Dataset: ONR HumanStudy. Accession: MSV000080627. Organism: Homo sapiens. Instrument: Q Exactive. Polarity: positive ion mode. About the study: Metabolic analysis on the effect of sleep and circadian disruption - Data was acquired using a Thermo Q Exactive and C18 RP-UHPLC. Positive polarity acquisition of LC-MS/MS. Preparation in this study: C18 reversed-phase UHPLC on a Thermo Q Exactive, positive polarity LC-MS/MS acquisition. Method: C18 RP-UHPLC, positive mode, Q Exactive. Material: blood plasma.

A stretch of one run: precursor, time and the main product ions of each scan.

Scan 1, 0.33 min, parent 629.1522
203.0767   30, 204.0242   66, 247.0662   21, 279.0553   36, 315.0786   155, 316.0825   21, 337.0609   999, 338.0641   129

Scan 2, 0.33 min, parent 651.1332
182.0423   27, 269.0475   65, 287.0577   25, 315.0787   999, 316.0822   128, 359.0431   468, 360.0466   61

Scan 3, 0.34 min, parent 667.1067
315.0437   27, 315.0787   542, 316.0823   68, 331.0532   166, 332.0612   22, 353.0348   30, 375.0154   999, 376.0174   115, 377.0153   50

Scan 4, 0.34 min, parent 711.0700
112.8965   36, 176.0677   48, 203.0792   35, 204.0272   91, 257.0761   39, 279.0585   38, 315.0785   999, 316.0880   127, 331.0541   56, 337.0611   390, 338.0683   52, 353.0354   475, 354.0451   91, 359.0496   112, 374.9745   55, 375.0167   527, 376.0256   84, 418.9904   87

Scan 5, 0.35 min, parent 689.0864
182.0442   30, 257.0786   47, 315.0437   45, 315.0786   999, 316.0822   131, 331.0526   83, 337.0601   105, 352.9937   47, 353.0351   904, 354.0387   140, 355.0410   49, 375.0222   20, 396.9980   310, 398.0075   39, 689.0909   34

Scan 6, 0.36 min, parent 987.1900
63.0919   46, 91.9236   84, 112.8962   59, 181.2087   57, 258.1174   54, 315.0782   999, 316.0863   109, 337.0619   477, 359.0428   638, 403.0102   85, 490.2766   68, 499.6548   80, 508.5354   66, 609.6693   64, 695.1088   112, 933.8671   84

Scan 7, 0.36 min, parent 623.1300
56.9656   30, 176.0685   27, 199.0782   42, 225.0543   132, 243.0645   167, 257.0776   34, 261.0798   46, 269.0438   91, 287.0252   24, 287.0539   352, 288.0614   40, 305.0647   166, 315.0808   60, 331.0441   999, 332.0477   117, 337.0636   22, 349.0612   44

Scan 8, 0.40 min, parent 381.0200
62.9825   74, 80.9487   289, 82.9456   227, 112.1009   243, 124.0147   52, 132.0043   52, 149.0205   242, 164.9322   332, 171.9958   57, 199.9906   667, 203.0559   531, 227.2336   57, 255.0365   214, 302.0237   215, 323.0252   237, 337.0405   60, 361.0251   103, 381.0255   999

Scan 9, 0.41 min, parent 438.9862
52.9858   22, 62.9824   34, 75.1105   24, 80.9486   31, 84.0478   26, 88.9186   28, 149.0191   29, 160.0620   51, 164.9310   32, 215.0495   30, 240.9395   30, 255.0369   32, 296.1650   30, 381.0286   102, 382.0236   33, 388.3656   29, 403.0071   999, 404.0153   106

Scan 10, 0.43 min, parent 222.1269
61.0405   16, 96.9217   49, 136.0774   16, 155.9746   34, 156.9847   17, 163.0884   17, 164.9219   38, 164.9330   34, 172.9548   16, 175.0889   20, 176.0399   78, 176.9823   16, 177.0434   22, 177.9587   26, 178.0352   20, 200.9754   23, 205.0973   75, 222.1270   999

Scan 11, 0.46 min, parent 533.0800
158.9604   37, 196.9780   41, 210.0526   103, 222.0469   101, 236.0256   35, 239.0119   116, 240.0557   29, 251.9832   57, 264.9875   453, 265.9923   30, 280.0131   51, 281.9919   36, 324.0006   999, 325.0031   202, 353.0293   48, 367.9918   247, 369.0030   87, 369.1161   102

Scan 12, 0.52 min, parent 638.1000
62.0233   28, 128.0981   32, 132.0655   274, 156.0221   38, 160.0602   999, 161.0648   65, 216.9513   31, 293.0970   629, 294.1059   44, 388.0015   36, 520.7752   40

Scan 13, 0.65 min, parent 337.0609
70.0660   148, 110.0722   136, 132.0046   55, 138.0532   55, 141.9996   167, 153.9994   65, 195.0264   82, 197.0797   310, 203.0787   68, 204.0271   204, 215.0865   518, 216.0901   127, 267.0452   475, 268.0496   86, 279.0589   89, 285.0581   83, 311.0395   185, 337.0609   999

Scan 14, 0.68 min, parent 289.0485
56.9654   41, 84.9604   47, 174.0247   55, 192.0332   147, 215.0487   77, 217.0642   186, 235.0750   90, 243.0476   65, 261.0283   48, 261.0540   999, 262.0570   161, 267.8856   25, 279.0640   360, 280.0720   45

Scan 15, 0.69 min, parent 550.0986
112.1004   59, 146.0600   157, 159.0929   23, 188.0706   999, 189.0737   114, 205.0970   412, 206.1026   48, 302.0241   67, 303.0260   20, 346.0084   102, 347.0204   21

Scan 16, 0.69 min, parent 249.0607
50.9433   11, 55.0666   12, 91.9263   13, 116.0713   20, 117.9878   21, 160.1829   13, 162.9650   15, 185.9304   56, 188.0719   21, 189.0755   14, 203.9382   131, 208.9433   134, 226.9540   276, 230.1396   25, 232.9313   21, 249.0605   999

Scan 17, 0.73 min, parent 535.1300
55.9276   41, 57.0201   44, 74.0330   46, 167.9207   53, 188.0728   209, 199.0778   66, 225.0565   143, 243.0656   142, 249.0635   91, 269.0476   82, 287.0539   438, 305.0681   205, 331.0440   999, 332.0505   79

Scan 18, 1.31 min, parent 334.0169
116.9958   65, 122.8473   72, 178.0200   112, 196.0303   94, 198.0459   241, 206.0152   270, 224.0232   999, 269.9756   91, 287.9835   959, 288.9895   86, 295.0309   85, 305.9986   386

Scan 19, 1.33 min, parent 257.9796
56.9654   28, 57.0708   52, 58.0659   27, 62.9824   132, 78.9911   29, 84.9601   33, 125.9369   35, 194.0213   174, 194.9444   47, 210.0440   204, 217.9624   160, 228.0571   30, 234.9511   999, 235.9535   82, 236.0254   52, 236.9508   56, 252.9657   65, 254.0371   144

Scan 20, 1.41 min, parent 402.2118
51.0738   37, 60.9869   42, 77.9713   43, 81.0707   40, 123.1184   364, 145.0508   182, 202.1073   999, 203.1122   65, 343.8850   49

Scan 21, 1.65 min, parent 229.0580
85.9931   63, 95.0859   88, 119.0614   85, 128.9521   322, 142.0885   87, 146.9634   153, 163.9418   152, 172.7909   73, 177.9492   71, 181.0971   684, 181.9522   146, 183.0235   115, 202.9746   81, 211.1261   999, 212.1310   361, 229.0576   570

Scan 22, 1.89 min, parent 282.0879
68.0497   34, 92.0493   127, 108.0443   309, 109.0477   64, 110.0596   29, 122.0712   52, 124.0870   680, 125.0906   135, 156.0113   31, 157.0147   50, 158.0065   431, 159.0102   61, 204.0438   61, 205.0468   115, 206.0389   999, 207.0426   161, 213.1134   79, 282.0892   270

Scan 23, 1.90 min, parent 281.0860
92.0493   266, 93.0525   96, 108.0443   422, 109.0477   183, 110.0600   33, 122.0713   70, 124.0869   874, 125.0905   345, 156.0112   299, 157.0148   278, 158.0066   447, 204.0437   633, 205.0467   690, 206.0388   999, 207.0425   74, 213.1134   91, 214.1168   100, 281.0861   905

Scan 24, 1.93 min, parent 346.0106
70.0660   138, 90.9481   41, 99.0925   48, 112.0995   999, 114.9361   42, 114.9723   45, 132.9472   77, 157.0071   41, 158.0144   47, 162.0097   74, 172.0319   140, 174.0104   86, 186.0472   48, 217.0305   169, 230.0016   85, 258.0335   84, 302.0185   349, 346.0126   48

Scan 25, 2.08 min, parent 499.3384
53.9999   32, 100.0765   195, 102.0914   739, 103.0955   38, 133.0427   37, 198.1488   999, 199.1545   140, 257.9363   40, 313.3122   51, 324.1518   36, 342.8224   37, 354.3411   35, 370.3662   37, 399.2317   36, 499.3383   350

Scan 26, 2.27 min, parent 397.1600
361.1818   38, 397.1597   999

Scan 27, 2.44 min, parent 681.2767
101.0239   59, 152.0706   984, 153.0760   55, 224.1101   257, 225.1068   64, 266.1214   121, 267.1122   474, 268.1194   70, 283.1479   48, 284.1319   168, 285.1225   999, 286.1269   279, 299.1433   142, 301.1588   145, 376.1237   45, 411.1637   148, 429.1653   807, 430.1777   352

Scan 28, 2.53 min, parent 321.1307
81.0705   94, 84.0813   65, 102.0924   93, 123.1182   116, 143.0960   68, 202.1098   201, 321.1311   999

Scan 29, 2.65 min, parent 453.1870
60.9455   29, 78.9205   41, 115.0402   188, 152.0721   60, 186.0417   136, 291.1012   236, 339.1397   50, 340.9873   40, 390.0303   48, 413.2726   56, 427.8111   35, 453.1857   999

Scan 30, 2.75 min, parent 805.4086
58.9844   35, 64.9581   40, 81.9457   45, 86.0971   208, 131.0838   49, 146.9961   45, 159.0940   309, 170.0619   72, 173.2229   46, 184.0733   999, 198.8151   54, 216.1038   65, 287.9576   44, 794.2562   51

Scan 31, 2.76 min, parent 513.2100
51.9473   34, 100.9344   36, 120.0287   38, 213.2134   45, 284.3112   48, 295.0045   40, 431.3752   41, 495.9280   43, 513.2078   999

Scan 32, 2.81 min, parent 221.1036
56.9655   34, 58.0658   47, 70.9570   32, 72.0809   273, 90.9766   484, 174.9873   192, 175.0293   72, 176.9805   839, 193.1240   39, 194.9932   80, 198.0040   55, 199.9966   999, 205.1335   73

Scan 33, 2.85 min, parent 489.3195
53.0178   29, 81.0704   47, 84.0813   35, 102.0914   999, 123.1183   195, 276.9414   37, 311.8895   35, 489.3267   223

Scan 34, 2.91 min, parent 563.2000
89.0605   186, 131.8810   38, 438.3862   46, 526.9184   40, 527.2307   124, 563.1982   999

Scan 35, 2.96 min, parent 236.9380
55.9349   312, 93.0573   130, 108.0456   101, 156.0113   172, 161.0470   505, 169.9330   165, 170.0524   480, 183.9123   239, 193.0283   659, 201.9230   295, 202.0334   637, 203.9386   195, 212.0376   88, 213.9227   999, 214.9231   125, 219.9366   82, 230.0448   211, 231.9368   130

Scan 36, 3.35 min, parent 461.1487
81.0705   26, 112.9919   22, 131.0030   97, 149.0130   39, 207.0363   21, 285.0824   28, 323.1019   22, 341.1057   360, 342.1136   37, 409.4154   23, 415.1426   999, 416.1457   344, 417.1508   22, 436.4325   24

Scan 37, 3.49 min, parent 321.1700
65.0701   36, 66.0206   36, 72.0815   50, 81.0702   60, 97.0654   40, 143.0955   72, 194.9425   103, 202.1091   53, 212.9540   59, 233.1534   58, 233.1917   68, 263.1275   124, 281.0374   79, 321.1663   999

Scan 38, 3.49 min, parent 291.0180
55.9349   207, 132.0656   433, 133.0649   999, 134.0699   130, 160.0604   809, 183.0137   106, 194.0057   118, 196.0197   27, 210.0008   135, 223.9804   93, 224.0160   129, 224.0388   39, 225.0454   30, 228.0112   122, 243.0565   33, 268.0020   301, 269.0084   33, 286.0178   123

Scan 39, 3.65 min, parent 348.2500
58.0657   29, 64.0494   23, 74.0034   21, 109.0648   26, 116.0720   311, 123.1176   44, 233.1687   56, 233.1897   999, 234.1967   151

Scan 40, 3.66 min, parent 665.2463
101.0244   100, 160.0778   47, 162.0570   92, 184.0755   41, 187.0894   90, 188.0708   999, 189.0764   107, 205.1000   119, 215.0852   107, 233.0919   417, 269.0926   144, 291.1017   104, 315.1009   715, 315.1380   881, 316.1035   105, 316.1421   207, 333.1078   278, 443.1532   88

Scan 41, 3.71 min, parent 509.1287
93.0703   66, 117.9607   71, 121.1026   303, 123.1181   81, 128.0886   57, 199.1146   256, 255.1758   97, 270.1972   999, 271.2048   238, 302.9136   59, 316.0049   59, 329.1276   81, 347.1358   70, 426.1366   89, 444.1502   79, 509.1264   585

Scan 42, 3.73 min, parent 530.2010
56.9652   33, 154.9321   102, 172.9428   391, 190.9533   342, 195.9589   280, 213.9692   273, 327.1627   83, 345.1726   89, 363.1842   75, 407.1193   144, 425.1304   347, 426.1333   78, 443.1411   999, 444.1446   260, 445.1400   66, 461.1498   40, 466.1562   45, 484.1689   43

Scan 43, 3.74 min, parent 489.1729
123.0430   55, 137.1230   40, 172.9454   261, 190.9561   221, 195.9605   150, 213.9713   61, 327.1670   93, 345.1783   91, 363.1895   91, 407.1258   91, 425.1320   316, 426.1389   81, 443.1410   999, 444.1527   233, 445.1541   49, 448.1503   43

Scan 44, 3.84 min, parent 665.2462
101.0247   173, 162.0571   180, 172.0780   229, 188.0707   953, 205.1005   264, 233.0913   559, 269.0932   115, 291.1006   158, 315.1013   999, 315.1382   957, 316.1047   182, 316.1381   128, 333.1132   345, 341.1182   163, 425.1417   184, 443.1537   271, 511.1982   350, 529.2209   192

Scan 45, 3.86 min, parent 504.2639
50.0381   47, 145.0334   294, 276.1715   68, 374.7325   76, 410.2171   68, 504.2646   999

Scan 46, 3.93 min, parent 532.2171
136.9236   59, 154.9320   294, 172.9428   999, 177.9509   59, 190.9534   833, 195.9589   932, 213.9692   775, 218.9784   54, 347.1883   123, 365.2001   93, 409.1435   81, 427.1459   422, 428.1487   83, 445.1568   959, 446.1593   226, 447.1656   58, 486.1832   158, 487.1956   63

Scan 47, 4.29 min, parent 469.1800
84.0810   88, 95.0864   89, 105.0027   63, 107.8745   49, 123.1178   75, 143.0948   69, 160.0613   105, 185.9752   58, 230.2747   57, 355.2678   116, 356.2723   71, 436.2798   61, 458.3234   65, 469.1834   999

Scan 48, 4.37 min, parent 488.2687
81.0702   73, 83.8836   46, 89.0607   62, 129.1176   54, 162.8938   41, 185.0570   41, 238.8640   47, 369.3499   67, 452.2546   82, 470.2649   77, 488.2688   999

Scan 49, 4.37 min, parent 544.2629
71.0428   35, 86.0971   65, 184.0736   999, 364.1306   45, 429.3595   47, 439.2221   98, 485.2242   401, 486.2314   162, 503.2404   278

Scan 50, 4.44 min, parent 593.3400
68.9886   33, 89.0601   38, 104.1077   35, 124.0768   72, 180.1019   999, 181.1069   72, 184.0765   157, 303.1691   518, 304.1746   37, 327.2556   33, 356.8762   35, 408.1701   41, 464.1575   39, 482.5585   36, 578.4033   41

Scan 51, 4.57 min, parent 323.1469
95.0862   69, 109.1016   58, 149.1343   52, 163.1129   73, 251.1283   115, 323.1511   999

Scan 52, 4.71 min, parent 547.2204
162.0926   176, 172.0756   430, 184.0762   386, 215.0832   144, 229.0976   532, 241.0999   129, 257.0914   999, 258.0988   131, 295.1116   352, 299.1073   258, 314.1071   273, 325.1212   212, 341.1122   596, 511.2094   310, 512.1940   224, 529.2188   390, 530.1986   658, 531.2028   200

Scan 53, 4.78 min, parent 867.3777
70.0655   21, 84.0816   20, 86.0968   32, 184.0752   28, 437.1930   999, 438.1974   197, 439.2067   26, 453.1782   785, 454.1819   248, 455.1771   28

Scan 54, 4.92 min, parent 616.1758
86.0971   19, 104.1069   56, 184.0752   20, 498.1498   101, 499.1523   51, 557.0394   14, 557.1627   460, 558.1663   200, 559.1697   33, 616.1758   999

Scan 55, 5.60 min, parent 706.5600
60.0811   24, 86.0964   104, 124.9998   47, 184.0733   999, 185.0769   162, 186.0776   83

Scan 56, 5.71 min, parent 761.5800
60.0811   28, 86.0964   117, 124.9998   50, 184.0733   999, 185.0768   142, 186.0777   57

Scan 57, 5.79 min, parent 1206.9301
57.0706   48, 67.0549   32, 81.0705   30, 86.0964   405, 95.0859   24, 101.0638   24, 126.0867   26, 146.9817   999, 184.0737   269, 373.4532   26, 543.1514   26, 585.7808   26, 597.4902   28, 721.4931   39, 780.5627   40, 780.9386   35, 850.8051   25, 1081.9028   31

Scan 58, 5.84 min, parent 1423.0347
57.0705   25, 67.0549   38, 71.0861   26, 79.0548   28, 81.0705   27, 85.1016   25, 86.0963   643, 93.0706   28, 95.0861   36, 146.9818   999, 184.0760   115, 623.5191   23, 645.4843   138, 646.4987   98, 769.4877   29, 828.5724   27, 829.5777   62, 1068.7340   23

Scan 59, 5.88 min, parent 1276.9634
57.0705   22, 67.0549   32, 80.0130   27, 81.0704   44, 82.8965   25, 86.0963   368, 95.9242   32, 109.1020   37, 146.9818   999, 184.0732   421, 185.9329   29, 597.4971   106, 721.4887   96, 780.5555   69, 782.5751   44, 990.6071   30

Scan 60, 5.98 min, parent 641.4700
57.0705   23, 71.0860   24, 89.0599   32, 134.0341   21, 214.2300   23, 299.2601   24, 342.3064   23, 361.1906   55, 361.2320   999, 362.2426   181, 514.6217   22, 641.4706   200

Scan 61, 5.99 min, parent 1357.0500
81.0705   32, 86.0964   210, 146.9817   355, 184.0504   33, 184.0733   999, 185.0766   86, 597.4933   32, 780.5614   37

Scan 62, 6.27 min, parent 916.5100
57.0706   35, 67.0551   25, 71.0861   38, 81.0703   37, 86.0964   402, 95.0862   43, 109.1017   32, 146.9817   999, 184.0753   45, 597.4948   145, 598.5023   30, 721.4885   31, 722.4887   29, 780.5650   143, 781.5714   31, 853.8674   29

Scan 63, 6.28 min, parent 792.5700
57.0703   28, 67.0545   28, 69.0707   23, 71.0737   21, 71.0856   26, 81.0699   42, 83.0862   22, 86.0964   306, 95.0853   40, 124.9999   47, 146.9817   446, 184.0733   999, 185.0770   35, 597.4818   29

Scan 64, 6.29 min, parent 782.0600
60.0811   21, 86.0963   199, 95.0854   21, 124.9998   49, 146.9817   223, 184.0732   999, 185.0768   41, 598.4872   22

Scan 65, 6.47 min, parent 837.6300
59.0499   35, 60.0816   22, 86.0964   182, 87.0440   42, 124.9997   38, 146.9817   120, 184.0500   34, 184.0733   999, 185.0769   99, 186.0800   22

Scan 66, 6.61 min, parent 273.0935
64.0150   17, 150.1040   33, 273.0934   999

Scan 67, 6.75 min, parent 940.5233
57.0707   36, 71.0860   43, 81.0704   39, 86.0964   508, 91.0547   31, 95.0863   41, 146.9817   999, 164.8341   32, 184.0751   47, 313.2760   31, 403.8163   32, 621.4969   193, 622.4012   31, 622.4949   60, 745.4938   32, 786.1191   32, 804.5620   60, 826.7488   34

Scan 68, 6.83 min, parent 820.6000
57.0706   33, 81.0706   34, 86.0964   366, 95.0861   29, 125.0011   52, 146.9817   349, 162.9555   65, 184.0733   999, 185.0790   42

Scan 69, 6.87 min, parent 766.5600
57.0702   45, 60.0815   24, 71.0863   33, 81.0707   24, 85.1020   28, 86.0964   191, 125.0014   39, 146.9819   171, 184.0504   31, 184.0733   999, 185.0792   22

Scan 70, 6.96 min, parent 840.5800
67.0546   28, 71.0735   30, 71.0860   24, 72.0905   22, 81.0704   30, 86.0964   397, 95.0863   33, 109.1021   23, 120.8864   21, 125.0008   71, 146.9817   471, 157.9926   21, 184.0733   999, 185.0789   47, 270.3309   23, 360.6502   21, 452.8563   23, 625.5297   28

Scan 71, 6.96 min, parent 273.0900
87.0449   24, 88.0764   19, 90.9283   17, 106.0870   19, 150.1032   25, 191.0510   16, 211.8443   20, 226.2477   17, 233.0804   22, 273.0937   999

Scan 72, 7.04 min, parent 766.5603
57.0706   27, 60.0814   25, 71.0863   29, 86.0963   202, 124.9995   53, 146.9818   164, 184.0505   37, 184.0733   999, 185.0788   26

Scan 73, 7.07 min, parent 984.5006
81.0703   48, 85.1018   42, 86.0964   390, 90.0192   44, 90.9877   36, 95.0864   48, 146.9817   999, 597.4943   167, 667.7401   46, 781.5689   73

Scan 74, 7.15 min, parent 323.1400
83.0863   438, 85.1015   529, 87.0443   840, 147.8500   550, 251.1273   999, 282.3172   597
